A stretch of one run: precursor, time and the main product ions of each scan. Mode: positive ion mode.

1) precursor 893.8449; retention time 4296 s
BEGIN PEAKS
'283.239' '66'
'293.224' '54'
'303.324' '30'
'311.294' '437'
'313.266' '51'
'339.217' '65'
'367.339' '59'
'369.418' '75'
'499.502' '35'
'519.509' '33'
'563.542' '69'
'565.589' '999'
'566.619' '103'
'609.550' '107'
'623.621' '88'
'625.574' '35'
'627.711' '35'
'633.635' '34'
'637.683' '145'
'642.599' '32'
'651.737' '57'
'875.920' '144'
END PEAKS

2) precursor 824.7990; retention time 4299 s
BEGIN PEAKS
'184.020' '163'
'481.667' '112'
'523.579' '146'
'524.571' '193'
'525.683' '95'
'529.014' '64'
'539.430' '108'
'549.561' '119'
'550.585' '237'
'551.696' '999'
'553.636' '73'
'572.080' '64'
'578.597' '124'
'579.676' '148'
'584.710' '70'
'597.773' '128'
'599.178' '91'
'691.621' '140'
'765.695' '279'
'766.602' '86'
'789.236' '190'
'807.333' '367'
END PEAKS

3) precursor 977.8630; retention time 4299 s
BEGIN PEAKS
'305.143' '224'
'328.975' '215'
'343.314' '190'
'345.399' '160'
'490.586' '147'
'548.585' '251'
'574.418' '175'
'647.679' '230'
'693.642' '143'
'696.606' '108'
'697.542' '280'
'707.706' '160'
'721.495' '151'
'807.489' '106'
'822.079' '108'
'917.667' '999'
'920.043' '106'
'935.398' '410'
'956.825' '187'
'959.109' '683'
'959.917' '212'
'973.297' '192'
END PEAKS

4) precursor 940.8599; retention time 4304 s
BEGIN PEAKS
'591.648' '170'
'592.700' '91'
'593.711' '85'
'612.586' '68'
'613.660' '114'
'627.643' '40'
'633.679' '49'
'640.586' '58'
'641.682' '79'
'655.627' '57'
'656.701' '95'
'658.597' '91'
'659.671' '66'
'680.796' '47'
'684.657' '74'
'685.519' '36'
'896.200' '36'
'904.915' '48'
'922.000' '75'
'923.064' '133'
'923.942' '999'
'925.191' '38'
END PEAKS

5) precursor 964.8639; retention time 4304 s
BEGIN PEAKS
'551.636' '67'
'607.578' '66'
'609.377' '60'
'617.543' '160'
'637.656' '177'
'642.790' '111'
'643.788' '78'
'651.690' '92'
'656.713' '62'
'665.949' '57'
'673.893' '73'
'679.635' '85'
'680.731' '58'
'681.481' '57'
'683.661' '166'
'708.527' '130'
'780.037' '54'
'904.505' '66'
'906.967' '63'
'921.912' '101'
'947.341' '630'
'948.014' '999'
END PEAKS

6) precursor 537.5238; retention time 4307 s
BEGIN PEAKS
'123.140' '22'
'141.148' '158'
'151.162' '40'
'153.084' '23'
'155.150' '243'
'165.179' '21'
'169.178' '71'
'225.223' '275'
'239.215' '76'
'263.288' '273'
'269.322' '45'
'281.276' '999'
'282.144' '22'
'297.322' '173'
'313.339' '25'
'477.436' '64'
'478.928' '34'
'520.288' '59'
END PEAKS

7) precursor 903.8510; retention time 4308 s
BEGIN PEAKS
'441.506' '31'
'548.208' '29'
'575.699' '26'
'576.659' '91'
'577.748' '44'
'587.693' '43'
'596.357' '54'
'601.731' '91'
'602.663' '30'
'603.597' '749'
'604.637' '999'
'605.757' '42'
'606.645' '112'
'618.677' '27'
'624.623' '39'
'630.601' '45'
'632.754' '40'
'658.694' '31'
'850.906' '31'
'886.220' '153'
'886.948' '422'
'889.692' '35'
END PEAKS

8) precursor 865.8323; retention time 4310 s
BEGIN PEAKS
'504.659' '48'
'537.636' '152'
'538.613' '62'
'551.624' '111'
'552.578' '164'
'563.748' '179'
'564.599' '239'
'565.525' '459'
'566.667' '536'
'578.616' '287'
'579.695' '65'
'580.803' '121'
'591.610' '457'
'592.647' '458'
'609.696' '79'
'611.516' '49'
'619.828' '77'
'675.705' '53'
'791.943' '57'
'794.918' '111'
'847.830' '210'
'848.888' '999'
END PEAKS

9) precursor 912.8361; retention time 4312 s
BEGIN PEAKS
'184.012' '25'
'268.273' '26'
'287.190' '27'
'309.321' '29'
'504.778' '22'
'563.553' '58'
'565.709' '150'
'567.552' '35'
'573.670' '25'
'585.246' '27'
'591.626' '166'
'611.653' '34'
'639.650' '55'
'655.631' '60'
'878.071' '35'
'882.737' '59'
'895.022' '76'
'895.899' '999'
END PEAKS

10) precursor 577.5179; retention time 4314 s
BEGIN PEAKS
'121.127' '6'
'123.121' '8'
'135.062' '18'
'137.095' '19'
'149.040' '20'
'151.141' '11'
'163.145' '8'
'165.146' '10'
'177.098' '7'
'221.212' '9'
'239.189' '103'
'247.181' '55'
'248.152' '9'
'265.192' '244'
'266.274' '19'
'313.344' '32'
'321.277' '63'
'503.545' '29'
'521.531' '6'
'577.526' '999'
END PEAKS

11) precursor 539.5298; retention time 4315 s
BEGIN PEAKS
'100.018' '78'
'125.027' '83'
'141.182' '107'
'142.179' '269'
'156.191' '221'
'165.063' '71'
'166.176' '58'
'169.146' '79'
'170.212' '309'
'175.893' '60'
'183.784' '59'
'225.288' '171'
'226.251' '406'
'227.250' '404'
'257.308' '68'
'258.250' '70'
'263.188' '69'
'281.271' '652'
'282.203' '999'
'283.322' '958'
'298.330' '248'
'299.210' '218'
END PEAKS

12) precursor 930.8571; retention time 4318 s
BEGIN PEAKS
'289.245' '73'
'341.358' '39'
'545.623' '29'
'575.569' '64'
'577.670' '47'
'579.593' '27'
'601.587' '64'
'603.588' '612'
'604.237' '32'
'605.640' '98'
'607.631' '819'
'608.504' '31'
'629.591' '418'
'631.609' '999'
'633.678' '67'
'635.752' '35'
'657.703' '120'
'659.649' '40'
'661.779' '110'
'895.960' '72'
'913.106' '69'
'913.961' '397'
END PEAKS

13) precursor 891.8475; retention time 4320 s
BEGIN PEAKS
'563.644' '120'
'564.610' '124'
'566.740' '37'
'577.659' '94'
'578.617' '190'
'589.673' '79'
'590.649' '252'
'591.553' '372'
'592.641' '544'
'593.799' '58'
'594.748' '35'
'603.585' '97'
'604.707' '120'
'605.741' '44'
'606.652' '194'
'617.669' '104'
'618.696' '248'
'620.618' '48'
'639.581' '36'
'646.673' '35'
'874.030' '129'
'874.833' '999'
END PEAKS

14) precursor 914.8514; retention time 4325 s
BEGIN PEAKS
'313.308' '218'
'478.455' '270'
'580.545' '342'
'585.631' '211'
'600.570' '234'
'602.310' '781'
'613.654' '280'
'628.457' '804'
'629.661' '567'
'630.648' '513'
'631.539' '683'
'632.550' '493'
'633.594' '387'
'656.895' '315'
'657.824' '257'
'658.634' '501'
'659.795' '552'
'686.511' '402'
'879.978' '441'
'887.756' '405'
'896.780' '636'
'897.853' '999'
END PEAKS

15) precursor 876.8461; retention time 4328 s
BEGIN PEAKS
'516.603' '91'
'534.673' '30'
'537.616' '43'
'574.953' '38'
'577.616' '999'
'589.684' '49'
'603.670' '647'
'605.611' '77'
'635.607' '22'
'687.156' '60'
'817.628' '211'
'836.245' '73'
'860.003' '59'
'861.285' '41'
END PEAKS

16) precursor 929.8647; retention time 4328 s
BEGIN PEAKS
'381.342' '495'
'411.695' '221'
'426.935' '424'
'498.597' '249'
'565.576' '379'
'585.548' '255'
'605.640' '236'
'617.811' '506'
'711.523' '256'
'713.996' '348'
'785.761' '265'
'869.886' '225'
'870.753' '834'
'902.110' '738'
'911.496' '999'
END PEAKS

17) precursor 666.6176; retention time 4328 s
BEGIN PEAKS
'226.241' '547'
'284.327' '491'
'309.377' '874'
'317.125' '228'
'321.071' '783'
'325.243' '710'
'355.305' '378'
'369.108' '452'
'521.268' '339'
'578.477' '389'
'591.497' '999'
'648.755' '863'
END PEAKS

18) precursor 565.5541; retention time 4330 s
BEGIN PEAKS
'113.130' '174'
'137.136' '258'
'141.094' '300'
'165.193' '186'
'183.207' '650'
'225.265' '285'
'239.284' '604'
'253.302' '756'
'265.334' '203'
'281.341' '725'
'282.220' '444'
'283.269' '143'
'290.312' '314'
'291.361' '999'
'297.312' '714'
'299.236' '146'
'308.315' '293'
'310.214' '166'
'325.320' '148'
'327.354' '203'
'529.720' '184'
'547.951' '533'
END PEAKS

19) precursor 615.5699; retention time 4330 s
BEGIN PEAKS
'135.048' '209'
'263.288' '221'
'273.221' '838'
'281.188' '453'
'289.338' '405'
'291.201' '459'
'299.262' '906'
'305.178' '206'
'307.329' '743'
'309.344' '442'
'317.307' '334'
'319.339' '324'
'327.360' '275'
'333.323' '458'
'335.373' '362'
'345.265' '972'
'347.371' '999'
'373.348' '715'
'375.347' '562'
'433.411' '220'
'557.547' '458'
'597.693' '247'
END PEAKS

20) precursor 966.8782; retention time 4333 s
BEGIN PEAKS
'589.679' '51'
'617.709' '98'
'619.757' '70'
'620.721' '267'
'621.670' '267'
'627.615' '24'
'639.635' '51'
'652.460' '24'
'653.606' '37'
'655.624' '27'
'662.670' '32'
'666.811' '28'
'667.713' '88'
'680.777' '94'
'681.548' '87'
'682.721' '47'
'683.776' '101'
'684.717' '47'
'685.637' '49'
'708.512' '35'
'948.168' '43'
'949.883' '999'
END PEAKS

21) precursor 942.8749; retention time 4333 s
BEGIN PEAKS
'565.646' '119'
'583.549' '112'
'593.612' '238'
'601.706' '172'
'602.683' '296'
'605.033' '114'
'613.809' '215'
'615.558' '130'
'630.703' '514'
'631.748' '184'
'641.864' '112'
'658.690' '574'
'659.609' '367'
'660.760' '360'
'662.732' '144'
'685.820' '328'
'686.782' '999'
'687.783' '405'
'713.738' '114'
'852.127' '120'
'925.023' '453'
'925.995' '859'
END PEAKS

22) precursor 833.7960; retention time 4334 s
BEGIN PEAKS
'97.101' '65'
'99.877' '24'
'111.117' '47'
'115.877' '23'
'175.145' '25'
'184.073' '999'
'185.077' '199'
'186.077' '160'
'257.248' '116'
'271.265' '86'
'277.231' '28'
'623.735' '36'
'658.977' '27'
'681.159' '25'
'780.327' '27'
'809.208' '25'
END PEAKS

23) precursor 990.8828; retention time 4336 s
BEGIN PEAKS
'597.584' '75'
'599.336' '52'
'601.489' '70'
'623.589' '478'
'624.677' '312'
'625.728' '218'
'626.663' '69'
'645.757' '145'
'651.670' '177'
'652.767' '83'
'679.754' '194'
'680.773' '82'
'685.807' '71'
'687.834' '93'
'705.693' '137'
'706.685' '69'
'707.675' '999'
'708.704' '535'
'709.744' '611'
'710.731' '200'
'735.458' '163'
'973.794' '70'
END PEAKS

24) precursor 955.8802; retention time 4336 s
BEGIN PEAKS
'306.935' '217'
'431.720' '387'
'435.365' '364'
'547.877' '299'
'559.649' '579'
'565.695' '470'
'575.732' '426'
'587.281' '202'
'631.443' '214'
'670.803' '243'
'673.733' '898'
'685.974' '284'
'688.094' '343'
'699.614' '640'
'700.778' '475'
'702.008' '413'
'704.146' '277'
'705.508' '556'
'718.690' '208'
'843.680' '382'
'936.473' '320'
'937.693' '999'
END PEAKS

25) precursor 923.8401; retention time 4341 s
BEGIN PEAKS
'315.275' '187'
'371.292' '83'
'563.663' '79'
'589.713' '29'
'591.578' '999'
'592.682' '50'
'593.594' '40'
'594.684' '29'
'611.619' '46'
'613.515' '149'
'639.570' '110'
'641.650' '369'
'653.618' '199'
'654.621' '36'
'655.579' '215'
'656.736' '41'
'667.676' '149'
'681.718' '101'
'682.758' '35'
'683.610' '121'
'905.881' '195'
'906.779' '114'
END PEAKS

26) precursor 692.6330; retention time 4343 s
BEGIN PEAKS
'95.086' '23'
'106.883' '23'
'109.101' '31'
'125.000' '35'
'127.887' '22'
'135.115' '20'
'184.073' '999'
'319.911' '21'
'446.358' '23'
'658.676' '20'
END PEAKS

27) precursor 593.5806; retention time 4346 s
BEGIN PEAKS
'127.073' '248'
'137.163' '262'
'141.123' '234'
'155.114' '254'
'169.186' '350'
'183.203' '269'
'197.226' '241'
'253.314' '482'
'254.299' '236'
'281.221' '999'
'282.326' '587'
'289.353' '336'
'291.287' '344'
'307.304' '766'
'308.290' '748'
'309.278' '740'
'310.326' '722'
'317.371' '300'
'319.370' '321'
'335.339' '691'
'336.419' '940'
'337.375' '452'
END PEAKS

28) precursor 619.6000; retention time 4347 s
BEGIN PEAKS
'135.051' '56'
'137.047' '71'
'165.141' '147'
'169.202' '100'
'177.124' '73'
'183.202' '80'
'205.231' '61'
'253.244' '71'
'289.209' '63'
'290.306' '180'
'291.264' '174'
'307.309' '255'
'308.369' '296'
'309.258' '246'
'335.366' '175'
'345.410' '213'
'351.312' '123'
'363.429' '426'
'364.356' '68'
'391.452' '171'
'601.758' '71'
'619.591' '999'
END PEAKS

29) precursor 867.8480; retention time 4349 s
BEGIN PEAKS
'94.018' '385'
'176.970' '354'
'184.073' '999'
'185.803' '359'
'197.762' '446'
'201.057' '396'
'246.254' '431'
'406.236' '472'
'408.961' '369'
'476.321' '390'
'567.459' '368'
'589.579' '391'
END PEAKS

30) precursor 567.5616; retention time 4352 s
BEGIN PEAKS
'113.130' '151'
'115.137' '137'
'128.112' '155'
'138.043' '100'
'156.146' '409'
'165.036' '91'
'169.161' '209'
'199.185' '231'
'207.010' '135'
'227.229' '113'
'235.758' '218'
'253.213' '379'
'258.210' '184'
'268.284' '114'
'292.257' '488'
'293.253' '487'
'297.364' '86'
'298.339' '419'
'309.283' '493'
'310.322' '999'
'311.348' '516'
'411.789' '120'
END PEAKS

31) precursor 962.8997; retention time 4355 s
BEGIN PEAKS
'551.556' '47'
'577.614' '324'
'578.592' '891'
'579.565' '708'
'605.599' '73'
'606.699' '204'
'607.620' '185'
'633.712' '93'
'634.656' '186'
'635.642' '174'
'659.713' '54'
'660.769' '144'
'661.689' '367'
'662.678' '746'
'663.696' '999'
'687.680' '147'
'688.679' '607'
'689.695' '787'
'690.569' '43'
'717.889' '46'
'945.043' '130'
'945.942' '682'
END PEAKS

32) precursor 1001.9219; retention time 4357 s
BEGIN PEAKS
'533.547' '351'
'551.879' '389'
'557.724' '250'
'604.639' '494'
'645.531' '261'
'684.864' '493'
'692.108' '566'
'702.433' '358'
'719.634' '949'
'731.560' '306'
'741.855' '649'
'748.437' '273'
'777.480' '355'
'797.636' '298'
'811.519' '260'
'872.531' '396'
'922.822' '354'
'931.223' '409'
'955.658' '460'
'973.818' '447'
'983.064' '999'
'985.998' '411'
END PEAKS

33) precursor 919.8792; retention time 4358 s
BEGIN PEAKS
'563.638' '39'
'564.721' '110'
'565.654' '103'
'566.614' '122'
'590.723' '70'
'591.687' '142'
'592.712' '90'
'605.629' '39'
'606.686' '56'
'617.777' '53'
'618.696' '115'
'619.657' '204'
'620.562' '218'
'632.624' '66'
'634.650' '38'
'645.600' '89'
'646.670' '101'
'647.710' '50'
'901.820' '81'
'902.909' '999'
'904.070' '46'
'919.867' '324'
END PEAKS

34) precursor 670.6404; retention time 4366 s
BEGIN PEAKS
'149.066' '496'
'233.250' '224'
'290.301' '230'
'305.190' '344'
'318.210' '382'
'320.170' '224'
'335.227' '298'
'346.273' '300'
'359.221' '267'
'363.427' '295'
'387.398' '239'
'388.457' '567'
'391.409' '610'
'392.455' '534'
'400.986' '245'
'495.444' '360'
'555.820' '285'
'586.398' '260'
'587.725' '332'
'597.548' '244'
'614.617' '356'
'652.780' '999'
END PEAKS

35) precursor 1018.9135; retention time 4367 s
BEGIN PEAKS
'602.769' '103'
'623.612' '755'
'624.508' '115'
'625.651' '262'
'626.686' '202'
'651.628' '437'
'652.624' '106'
'653.643' '103'
'673.783' '717'
'681.927' '90'
'682.845' '101'
'707.618' '133'
'709.686' '201'
'710.718' '87'
'713.692' '179'
'735.710' '999'
'736.582' '444'
'737.680' '703'
'738.864' '201'
'739.712' '113'
'999.901' '118'
'1001.945' '505'
END PEAKS

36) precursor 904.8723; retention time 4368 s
BEGIN PEAKS
'549.743' '23'
'577.604' '388'
'603.572' '404'
'604.680' '141'
'605.681' '999'
'631.653' '227'
'633.588' '53'
'845.703' '32'
'886.871' '45'
'887.835' '314'
END PEAKS

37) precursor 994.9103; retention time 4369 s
BEGIN PEAKS
'600.578' '29'
'617.668' '29'
'625.619' '28'
'626.539' '27'
'627.628' '52'
'645.719' '159'
'647.702' '79'
'648.677' '327'
'649.672' '372'
'655.668' '25'
'695.875' '46'
'709.748' '92'
'710.622' '43'
'711.660' '109'
'712.808' '46'
'721.518' '35'
'735.883' '31'
'736.689' '32'
'737.809' '48'
'976.126' '25'
'977.046' '85'
'977.907' '999'
END PEAKS

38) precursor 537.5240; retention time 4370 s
BEGIN PEAKS
'125.104' '115'
'141.182' '695'
'151.183' '132'
'155.187' '594'
'169.213' '413'
'179.046' '113'
'183.095' '168'
'207.063' '84'
'225.236' '779'
'239.100' '204'
'257.249' '208'
'263.297' '761'
'273.845' '71'
'281.255' '999'
'297.237' '399'
'308.278' '115'
'420.267' '175'
'478.680' '135'
'481.343' '144'
'509.592' '105'
'515.015' '72'
'519.476' '142'
END PEAKS

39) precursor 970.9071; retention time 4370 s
BEGIN PEAKS
'528.720' '143'
'601.582' '878'
'602.565' '414'
'603.603' '179'
'604.583' '133'
'605.526' '145'
'630.693' '140'
'631.659' '224'
'639.679' '384'
'640.674' '161'
'659.732' '181'
'685.622' '298'
'686.685' '236'
'687.745' '794'
'688.772' '719'
'689.698' '161'
'713.803' '999'
'714.693' '754'
'715.738' '182'
'952.065' '309'
'953.072' '776'
'954.041' '710'
END PEAKS

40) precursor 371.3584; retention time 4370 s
BEGIN PEAKS
'135.129' '391'
'136.136' '472'
'148.141' '505'
'161.188' '355'
'162.109' '381'
'163.174' '396'
'176.115' '330'
'190.138' '420'
'204.223' '645'
'205.228' '339'
'218.247' '321'
'234.209' '680'
'235.220' '533'
'244.188' '948'
'245.183' '999'
'247.285' '355'
'258.278' '361'
'259.202' '797'
'260.253' '434'
'261.304' '585'
'275.275' '396'
'288.342' '371'
END PEAKS

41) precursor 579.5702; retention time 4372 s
BEGIN PEAKS
'137.065' '16'
'165.210' '17'
'170.144' '16'
'211.191' '18'
'239.154' '77'
'240.281' '67'
'262.296' '15'
'265.258' '40'
'266.046' '41'
'267.257' '66'
'277.327' '22'
'278.174' '20'
'298.264' '18'
'309.281' '32'
'311.278' '17'
'323.394' '29'
'380.336' '16'
'493.060' '14'
'505.465' '14'
'550.165' '25'
'564.201' '15'
'579.572' '999'
END PEAKS

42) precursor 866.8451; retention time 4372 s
BEGIN PEAKS
'136.864' '90'
'148.033' '115'
'184.073' '999'
'201.961' '90'
'287.215' '105'
'361.321' '114'
'387.419' '116'
'539.846' '104'
'557.263' '112'
'588.089' '113'
'670.848' '109'
'679.597' '113'
'805.683' '141'
END PEAKS

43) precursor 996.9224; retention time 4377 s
BEGIN PEAKS
'600.932' '39'
'602.629' '52'
'612.768' '50'
'627.581' '85'
'628.714' '59'
'629.778' '34'
'645.960' '36'
'647.709' '87'
'648.760' '135'
'649.782' '98'
'669.658' '51'
'675.849' '48'
'711.851' '82'
'712.732' '51'
'713.689' '75'
'714.788' '53'
'723.766' '37'
'936.920' '58'
'940.061' '37'
'978.158' '101'
'979.101' '254'
'979.966' '999'
END PEAKS

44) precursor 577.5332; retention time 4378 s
BEGIN PEAKS
'135.087' '114'
'149.134' '62'
'151.100' '36'
'153.119' '34'
'165.164' '56'
'177.201' '43'
'221.239' '77'
'237.269' '37'
'239.163' '543'
'240.199' '37'
'247.243' '230'
'265.219' '999'
'266.214' '59'
'281.343' '37'
'293.335' '38'
'313.341' '157'
'319.252' '35'
'321.268' '306'
'322.317' '33'
'337.368' '53'
'339.368' '38'
'503.546' '98'
END PEAKS

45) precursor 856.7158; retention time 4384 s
BEGIN PEAKS
'184.027' '999'
'186.162' '42'
'326.842' '56'
'424.342' '73'
'467.122' '252'
'644.828' '109'
'781.971' '67'
'812.149' '53'
'824.969' '241'
'830.253' '104'
'838.899' '141'
'848.232' '380'
END PEAKS

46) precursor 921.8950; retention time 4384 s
BEGIN PEAKS
'565.634' '71'
'591.689' '68'
'592.677' '31'
'593.640' '43'
'594.665' '33'
'620.678' '74'
'621.703' '54'
'622.737' '104'
'646.721' '52'
'647.666' '47'
'648.721' '52'
'649.727' '45'
'650.971' '28'
'662.603' '35'
'676.773' '29'
'738.538' '39'
'772.461' '25'
'863.824' '25'
'890.565' '26'
'903.834' '65'
'904.956' '358'
'921.896' '999'
END PEAKS

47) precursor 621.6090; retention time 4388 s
BEGIN PEAKS
'155.117' '117'
'166.123' '106'
'198.152' '144'
'208.234' '105'
'220.032' '105'
'225.235' '194'
'239.229' '140'
'249.190' '155'
'275.315' '115'
'281.346' '177'
'282.339' '244'
'310.320' '187'
'311.323' '104'
'325.234' '129'
'337.285' '220'
'346.399' '255'
'363.374' '193'
'364.416' '559'
'365.417' '258'
'392.416' '150'
'393.470' '199'
'621.607' '999'
END PEAKS

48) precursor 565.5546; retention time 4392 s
BEGIN PEAKS
'113.125' '281'
'141.146' '208'
'151.120' '72'
'155.100' '329'
'169.191' '352'
'207.257' '82'
'225.233' '256'
'238.156' '71'
'253.213' '546'
'263.269' '165'
'267.287' '84'
'281.193' '586'
'289.686' '75'
'291.341' '412'
'297.306' '326'
'309.370' '999'
'323.309' '75'
'325.377' '118'
'327.383' '142'
'509.144' '154'
'547.577' '208'
'548.394' '253'
END PEAKS

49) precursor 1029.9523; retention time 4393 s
BEGIN PEAKS
'452.918' '835'
'457.312' '319'
'561.582' '491'
'563.594' '533'
'647.497' '548'
'695.761' '506'
'731.808' '242'
'765.608' '234'
'783.689' '181'
'941.690' '284'
'946.948' '643'
'969.199' '326'
'988.020' '177'
'990.162' '365'
'999.109' '623'
'1000.105' '545'
'1011.182' '897'
'1012.030' '999'
END PEAKS

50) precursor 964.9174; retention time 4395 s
BEGIN PEAKS
'549.614' '57'
'577.608' '232'
'578.585' '999'
'579.605' '625'
'580.665' '73'
'605.760' '35'
'606.721' '55'
'607.633' '140'
'608.626' '36'
'634.628' '61'
'662.760' '125'
'663.755' '322'
'664.694' '434'
'665.672' '887'
'689.660' '70'
'690.696' '316'
'691.732' '744'
'692.652' '62'
'693.602' '111'
'837.799' '36'
'925.986' '43'
'947.786' '309'
END PEAKS

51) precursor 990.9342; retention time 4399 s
BEGIN PEAKS
'576.625' '41'
'577.593' '154'
'578.597' '290'
'579.615' '194'
'603.609' '148'
'604.608' '406'
'605.633' '360'
'606.613' '135'
'607.605' '121'
'662.725' '69'
'663.713' '66'
'688.755' '99'
'689.767' '351'
'690.762' '863'
'691.720' '999'
'692.745' '48'
'715.748' '44'
'716.741' '208'
'717.740' '278'
'719.775' '63'
'972.958' '62'
'973.970' '398'
END PEAKS

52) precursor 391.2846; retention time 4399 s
BEGIN PEAKS
'113.115' '208'
'149.043' '724'
'166.974' '180'
'169.015' '32'
'195.103' '27'
'259.858' '21'
'261.078' '141'
'279.198' '999'
'303.065' '23'
'328.243' '24'
'331.238' '42'
'333.137' '23'
'363.137' '26'
'373.378' '171'
'374.241' '28'
END PEAKS

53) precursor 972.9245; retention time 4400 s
BEGIN PEAKS
'430.932' '91'
'548.577' '224'
'603.622' '825'
'604.559' '715'
'605.606' '232'
'606.539' '85'
'642.659' '209'
'647.599' '81'
'659.695' '128'
'673.821' '88'
'675.756' '112'
'688.752' '273'
'689.813' '592'
'690.769' '605'
'715.778' '573'
'716.776' '999'
'717.789' '754'
'774.821' '85'
'952.947' '74'
'954.247' '118'
'954.967' '594'
'956.006' '265'
END PEAKS

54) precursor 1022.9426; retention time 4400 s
BEGIN PEAKS
'627.605' '54'
'639.555' '50'
'645.644' '40'
'653.791' '35'
'654.571' '64'
'655.704' '45'
'657.693' '28'
'673.867' '151'
'675.687' '82'
'676.643' '149'
'677.787' '218'
'710.645' '39'
'723.969' '64'
'736.638' '45'
'737.684' '44'
'738.721' '96'
'739.790' '132'
'765.848' '68'
'962.864' '46'
'1004.113' '87'
'1005.010' '99'
'1005.984' '999'
END PEAKS

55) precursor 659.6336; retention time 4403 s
BEGIN PEAKS
'191.111' '74'
'219.247' '69'
'233.239' '64'
'247.306' '111'
'265.256' '126'
'289.340' '80'
'293.318' '99'
'303.332' '79'
'307.223' '71'
'321.319' '207'
'335.403' '59'
'345.419' '65'
'349.390' '96'
'359.398' '403'
'363.427' '124'
'373.423' '204'
'377.399' '999'
'391.431' '448'
'403.429' '58'
'405.467' '57'
'585.801' '85'
'641.702' '73'
END PEAKS

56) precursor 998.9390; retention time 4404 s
BEGIN PEAKS
'601.580' '95'
'602.556' '29'
'614.677' '36'
'615.687' '30'
'629.620' '52'
'647.839' '39'
'648.736' '95'
'649.707' '109'
'675.743' '25'
'699.747' '26'
'713.673' '31'
'714.745' '30'
'715.717' '95'
'716.780' '48'
'725.832' '55'
'739.856' '35'
'741.743' '56'
'742.806' '27'
'939.086' '21'
'979.963' '100'
'981.034' '113'
'981.972' '999'
END PEAKS

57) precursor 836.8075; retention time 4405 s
BEGIN PEAKS
'385.319' '364'
'523.484' '242'
'529.279' '217'
'566.463' '298'
'571.033' '231'
'580.569' '285'
'584.323' '210'
'585.703' '199'
'632.827' '285'
'649.240' '290'
'656.541' '452'
'725.653' '191'
'732.762' '198'
'752.806' '202'
'800.685' '348'
'803.662' '400'
'807.786' '395'
'818.646' '999'
'819.335' '419'
'819.979' '346'
'825.306' '337'
'826.112' '262'
END PEAKS

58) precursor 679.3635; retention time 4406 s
BEGIN PEAKS
'95.086' '854'
'104.875' '284'
'133.086' '406'
'145.189' '294'
'171.881' '323'
'247.208' '289'
'313.783' '294'
'379.305' '263'
'397.281' '354'
'401.762' '312'
'511.264' '659'
'520.600' '311'
'546.044' '292'
'549.312' '999'
'567.320' '382'
'600.524' '293'
'605.369' '741'
'617.439' '280'
'641.519' '316'
END PEAKS

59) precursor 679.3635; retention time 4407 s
BEGIN PEAKS
'287.263' '110'
'349.238' '88'
'377.269' '110'
'439.362' '44'
'445.299' '47'
'457.553' '37'
'469.436' '49'
'481.695' '53'
'506.381' '59'
'511.855' '45'
'513.775' '37'
'525.691' '84'
'553.689' '81'
'567.244' '175'
'615.564' '62'
'623.365' '999'
'624.375' '41'
'650.873' '107'
'661.670' '105'
END PEAKS

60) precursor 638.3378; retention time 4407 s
BEGIN PEAKS
'147.116' '21'
'283.263' '96'
'311.295' '81'
'337.024' '43'
'338.028' '23'
'393.086' '78'
'394.089' '88'
'470.122' '47'
'525.178' '131'
'526.183' '328'
'581.240' '125'
'582.246' '999'
END PEAKS

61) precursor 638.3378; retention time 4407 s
BEGIN PEAKS
'311.386' '25'
'525.394' '32'
'526.266' '25'
'581.440' '91'
'582.352' '999'
'620.636' '20'
END PEAKS

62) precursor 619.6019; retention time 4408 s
BEGIN PEAKS
'139.139' '88'
'155.145' '95'
'164.897' '124'
'193.216' '91'
'225.258' '130'
'233.150' '119'
'235.276' '86'
'247.260' '98'
'265.283' '92'
'281.329' '240'
'291.236' '114'
'307.365' '360'
'309.185' '88'
'321.401' '224'
'323.380' '119'
'334.962' '88'
'337.410' '421'
'349.284' '138'
'363.414' '999'
'373.369' '92'
'599.265' '84'
'601.599' '172'
END PEAKS

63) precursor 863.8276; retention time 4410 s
BEGIN PEAKS
'432.962' '406'
'523.573' '268'
'549.585' '322'
'551.469' '495'
'552.555' '343'
'578.794' '738'
'579.455' '359'
'581.481' '425'
'593.713' '343'
'612.271' '265'
'698.214' '304'
'752.154' '282'
'789.991' '464'
'805.657' '286'
'817.921' '480'
'825.759' '406'
'832.732' '263'
'840.979' '346'
'844.433' '486'
'845.518' '685'
'846.597' '999'
'847.978' '254'
END PEAKS

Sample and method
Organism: Homo sapiens
MS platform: LTQ Orbitrap Velos
Sample: material: cultured lung cells, lipid extract; method: lipidomics LC-MS/MS, positive mode, C18 column, LTQ Orbitrap Velos; time: 12 h; extract: MPLEx chloroform/methanol, organic phase (lipids); strain: Calu-3; treatment: pandemic H1N1 influenza virus (Cal04)
Title: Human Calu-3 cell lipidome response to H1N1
